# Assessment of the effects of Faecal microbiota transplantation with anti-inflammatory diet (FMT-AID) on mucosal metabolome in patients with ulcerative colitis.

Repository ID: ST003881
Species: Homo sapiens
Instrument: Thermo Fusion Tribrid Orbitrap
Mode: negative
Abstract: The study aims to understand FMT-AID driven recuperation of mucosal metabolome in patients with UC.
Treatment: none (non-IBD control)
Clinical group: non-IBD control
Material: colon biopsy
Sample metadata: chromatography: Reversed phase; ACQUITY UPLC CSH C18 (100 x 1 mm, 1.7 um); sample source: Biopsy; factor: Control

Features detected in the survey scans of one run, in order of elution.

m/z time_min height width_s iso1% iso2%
727.4003 5.08 1.3e4 9 - -
310.8707 5.08 6.1e3 27 - -
146.9232 5.11 3.0e4 9 - -
318.1132 5.11 1.5e4 9 - -
173.5388 5.11 1.2e4 139 - -
208.9333 5.11 8.4e3 25 - -
390.8745 5.11 7.6e3 11 - -
201.9061 5.11 7.4e3 30 - -
199.0013 5.11 6.6e3 21 - -
214.0721 5.11 6.5e3 16 - -
298.9435 5.11 5.7e3 12 - -
174.9817 5.11 5.3e3 14 - -
288.1567 5.11 5.0e3 12 - -
91.0132 5.14 3.6e4 14 - -
415.2313 5.14 3.6e4 11 - -
112.0402 5.14 1.6e4 117 - -
438.0746 5.14 1.4e4 36 - -
369.8611 5.14 9.8e3 197 - -
228.9967 5.14 9.4e3 100 - -
327.8594 5.14 8.8e3 172 - -
170.8332 5.14 8.0e3 57 - -
320.8865 5.14 7.4e3 14 - -
368.8898 5.14 6.3e3 11 - -
289.9345 5.14 6.2e3 14 - -
215.0925 5.14 5.6e3 14 - -
248.9001 5.17 4.5e4 210 - -
251.1039 5.17 3.0e4 9 - -
628.0704 5.17 2.8e4 133 - -
443.1245 5.17 2.6e4 7 - -
371.9012 5.17 2.2e4 213 - -
332.1252 5.17 1.7e4 7 - -
224.9993 5.17 7.8e3 119 - -
232.0594 5.17 6.5e3 30 - -
100.9258 5.17 6.5e3 18 - -
219.8455 5.17 6.3e3 12 - -
246.9681 5.17 5.7e3 43 - -
189.0768 5.20 6.2e4 11 - -
176.0386 5.20 4.5e4 9 - -
184.9159 5.20 3.1e4 299 - -
353.8962 5.20 2.2e4 203 - -
